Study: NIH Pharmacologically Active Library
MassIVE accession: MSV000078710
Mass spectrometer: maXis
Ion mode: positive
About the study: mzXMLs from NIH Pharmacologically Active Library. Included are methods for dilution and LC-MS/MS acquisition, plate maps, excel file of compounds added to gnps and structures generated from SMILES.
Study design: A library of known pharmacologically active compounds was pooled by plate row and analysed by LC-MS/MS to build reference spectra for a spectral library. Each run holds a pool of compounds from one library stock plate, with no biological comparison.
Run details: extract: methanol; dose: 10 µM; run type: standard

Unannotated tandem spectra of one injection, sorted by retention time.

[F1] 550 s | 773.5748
Intense [above 50% of base peak] | 219.172; 226.953; 702.448
Moderate [15-50%] | 51.923; 124.891; 203.150; 217.778; 220.179; 243.930; 250.855; 306.894; 401.830; 422.239; 444.732; 511.372; 620.355; 638.974; 666.890; 736.146; 738.502; 771.733; 771.793

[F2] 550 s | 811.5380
Intense [above 50% of base peak] | 46.929; 185.119; 215.119; 226.943; 259.169; 259.811; 283.259; 285.021; 287.270; 361.770; 377.187; 419.235; 442.866; 512.487; 518.402; 554.869; 597.187; 619.473; 742.656; 777.555; 807.860; 809.531

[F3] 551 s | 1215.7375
Intense [above 50% of base peak] | 1215.747
Faint [below 15%] | 155.055; 158.971; 173.086; 232.045; 242.927; 297.847; 298.878; 441.401; 444.815; 456.775; 511.330; 540.716; 557.464; 656.818; 700.587; 717.936; 885.511; 916.692; 967.003; 1020.317; 1213.753

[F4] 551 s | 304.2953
Intense [above 50% of base peak] | 212.234
Moderate [15-50%] | 106.078; 123.116; 126.971; 141.087; 181.109; 184.889; 191.100; 195.122; 213.242; 216.945; 222.005; 258.100; 268.108; 278.184
Faint [below 15%] | 169.992; 248.163

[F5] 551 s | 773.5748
Intense [above 50% of base peak] | 219.173; 773.586
Moderate [15-50%] | 108.084; 220.178; 226.953; 312.871; 438.278; 488.242; 511.361
Faint [below 15%] | 158.866; 160.117; 222.055; 358.773; 432.791; 509.306; 619.409; 659.442; 672.241; 685.423; 699.475; 715.531; 771.508

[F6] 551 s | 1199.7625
Intense [above 50% of base peak] | 226.947; 1199.779
Moderate [15-50%] | 90.986; 122.981; 176.058; 176.936; 219.177; 389.694; 393.976; 443.155; 501.307; 563.245; 634.840; 700.982; 733.399; 795.566; 796.871; 803.594; 899.687; 922.568; 1071.735; 1096.343

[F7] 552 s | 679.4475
Intense [above 50% of base peak] | 141.061; 551.331; 607.383; 677.442; 677.485
Moderate [15-50%] | 283.246; 304.923; 306.890; 311.285; 320.861; 324.787; 381.377; 382.743; 383.148; 403.823; 410.825; 414.780; 439.220; 440.218; 495.268; 514.765; 613.385

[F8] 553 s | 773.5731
Intense [above 50% of base peak] | 219.174
Moderate [15-50%] | 220.178; 773.584
Faint [below 15%] | 82.078; 105.971; 158.961; 163.111; 167.077; 180.857; 197.974; 247.105; 289.894; 307.135; 451.253; 472.732; 494.344; 496.075; 498.348; 515.506; 528.750; 557.197; 594.709

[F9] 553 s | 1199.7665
Intense [above 50% of base peak] | 226.946; 1199.762; 1199.775
Moderate [15-50%] | 203.067; 537.372; 538.398; 539.408; 557.235; 599.012; 620.286; 675.522; 685.431; 705.728; 706.807; 707.627; 719.639; 759.863; 769.572; 791.403; 983.494; 1041.503; 1196.822

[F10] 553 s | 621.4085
Intense [above 50% of base peak] | 102.072; 621.414
Moderate [15-50%] | 96.900; 156.093; 220.164; 234.233; 262.903; 277.165; 284.188; 329.153; 337.756; 353.257; 379.219; 383.285; 411.143; 446.921; 456.209; 472.741; 517.356; 580.453; 583.506; 619.445

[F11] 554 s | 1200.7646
Intense [above 50% of base peak] | 539.380; 1200.767
Moderate [15-50%] | 112.893; 367.421; 425.785; 442.866; 463.714; 539.440; 587.484; 609.649; 622.643; 630.715; 669.416; 670.431; 677.360; 677.593; 685.413; 796.928; 924.550; 930.466; 991.124; 1197.729

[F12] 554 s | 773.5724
Intense [above 50% of base peak] | 219.174; 773.582
Moderate [15-50%] | 77.057; 108.084; 133.980; 141.165; 156.803; 158.966; 163.108; 202.115; 215.186; 233.110; 249.132; 271.315; 303.191; 341.155; 419.744; 456.303; 510.343; 572.038; 770.528; 771.539

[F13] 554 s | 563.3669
Intense [above 50% of base peak] | 563.373
Moderate [15-50%] | 143.092; 147.117; 154.169; 173.128; 198.033; 221.216; 231.866; 234.068; 238.929; 239.037; 240.183; 343.361; 427.260; 462.724; 521.359; 523.381; 525.400; 552.855; 560.410; 560.509; 561.363

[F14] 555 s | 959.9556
Intense [above 50% of base peak] | 226.955
Moderate [15-50%] | 100.964; 158.969; 179.138; 182.090; 218.934; 263.189; 367.223; 413.253; 414.776; 472.745; 481.362; 485.344; 621.278; 642.976; 655.640; 661.765; 680.674; 691.644; 695.297; 756.514; 884.043

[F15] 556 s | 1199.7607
Intense [above 50% of base peak] | 216.913; 219.176; 232.955; 444.388; 537.385; 580.155; 869.498; 988.450; 1199.774
Moderate [15-50%] | 307.061; 543.655; 621.313; 659.795; 686.435; 788.768; 900.631; 941.824; 944.985; 1002.593; 1024.505; 1102.309; 1167.451

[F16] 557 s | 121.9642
Intense [above 50% of base peak] | 106.060; 107.073
Moderate [15-50%] | 106.082; 108.078

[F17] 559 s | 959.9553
Intense [above 50% of base peak] | 214.916
Moderate [15-50%] | 140.914; 177.084; 192.885; 232.922; 249.979; 258.855; 288.921; 331.845; 375.800; 384.883; 460.863; 470.195; 473.394; 475.827; 489.804; 501.297; 548.809; 695.643; 737.647; 895.387; 930.192

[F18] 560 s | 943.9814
Intense [above 50% of base peak] | 140.914; 218.907; 250.949; 344.875; 362.893; 854.612; 943.972
Moderate [15-50%] | 121.970; 154.998; 214.906; 232.937; 306.960; 334.846; 371.787; 492.848; 518.742; 591.731; 692.743; 810.803; 819.948; 871.769; 941.023

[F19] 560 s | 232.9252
Intense [above 50% of base peak] | 140.916; 158.925
Moderate [15-50%] | 106.979; 119.151; 130.932; 135.933; 140.890; 142.949; 150.961; 159.928; 167.857; 170.935; 173.967; 185.935; 195.845; 204.932; 208.891; 212.865; 213.040; 214.929; 217.038; 232.928

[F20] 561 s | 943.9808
Intense [above 50% of base peak] | 214.914; 474.886; 613.952; 767.338; 807.781; 849.268; 943.978
Moderate [15-50%] | 234.940; 250.930; 273.957; 321.821; 425.148; 440.828; 471.184; 500.420; 591.776; 707.177; 727.842; 780.939; 800.562; 900.387; 905.542

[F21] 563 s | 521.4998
Intense [above 50% of base peak] | 174.015; 186.921; 214.919; 300.795; 325.326; 340.017; 408.348; 433.933; 451.270
Moderate [15-50%] | 202.108; 212.967; 250.912; 315.811; 351.337; 369.840; 395.981; 403.780; 434.810; 447.776; 452.235; 477.731; 496.785

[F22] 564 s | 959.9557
Intense [above 50% of base peak] | 64.068; 214.918; 414.387; 728.583
Moderate [15-50%] | 131.960; 163.149; 202.956; 204.940; 230.888; 232.937; 298.091; 298.868; 558.556; 608.161; 686.414; 765.646; 769.672; 787.226; 804.718; 831.704; 893.627; 950.745

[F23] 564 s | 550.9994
Intense [above 50% of base peak] | 102.096; 115.958; 123.114; 186.925; 269.868; 293.814; 316.753; 421.238; 442.489; 451.350; 465.709
Moderate [15-50%] | 151.941; 214.921; 302.115; 323.225; 337.895; 362.925; 384.814; 395.725; 414.715; 415.031; 431.959

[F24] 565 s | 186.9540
Intense [above 50% of base peak] | 98.960; 103.958; 105.936; 110.073; 118.945; 120.965; 128.959; 132.086; 132.960; 132.979; 133.950; 155.065; 160.909; 178.922
Moderate [15-50%] | 50.957; 76.912; 97.965; 100.958; 126.967; 138.950; 164.905; 168.923

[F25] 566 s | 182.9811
Intense [above 50% of base peak] | 97.969
Moderate [15-50%] | 56.956; 95.974; 99.951; 101.946; 107.006; 113.962; 114.956; 115.944; 116.967; 118.947; 119.965; 123.019; 126.967; 130.935; 134.949; 135.970; 141.968; 148.962; 149.902; 152.948; 154.075

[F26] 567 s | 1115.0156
Intense [above 50% of base peak] | 194.034; 196.030
Moderate [15-50%] | 195.028
Faint [below 15%] | 56.917; 104.046; 108.042; 149.831; 163.981; 206.025; 461.778; 492.067; 492.270; 761.581; 796.563; 831.996; 885.464; 889.603; 922.058; 924.986; 992.610; 1004.990; 1020.909

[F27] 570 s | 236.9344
Intense [above 50% of base peak] | 160.918; 167.917; 168.922; 181.072
Moderate [15-50%] | 121.955; 132.904; 140.966; 149.907; 165.899; 171.923; 177.909; 178.919; 181.855; 183.913; 184.087; 185.800; 185.928; 194.914; 234.227

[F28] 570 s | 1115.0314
Intense [above 50% of base peak] | 194.035; 196.033
Moderate [15-50%] | 195.030
Faint [below 15%] | 60.002; 64.941; 165.991; 176.016; 191.103; 192.014; 197.026; 199.099; 362.228; 595.617; 718.262; 757.846; 771.645; 872.712; 889.538; 897.499; 909.476; 921.977; 922.029

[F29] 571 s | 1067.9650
Intense [above 50% of base peak] | 115.065; 164.980; 504.847; 594.646; 726.704
Moderate [15-50%] | 85.927; 132.958; 148.977; 166.982; 174.981; 175.979; 531.468; 738.524; 753.998; 762.609; 782.520; 792.753; 835.514; 862.838; 876.773; 922.001; 983.944

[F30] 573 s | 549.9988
Intense [above 50% of base peak] | 115.961; 175.989; 324.848; 421.229; 471.110; 518.271
Moderate [15-50%] | 95.034; 124.019; 133.966; 177.182; 193.073; 209.116; 216.122; 249.083; 269.884; 350.911; 360.869; 361.747; 378.820; 419.202; 420.017; 449.255
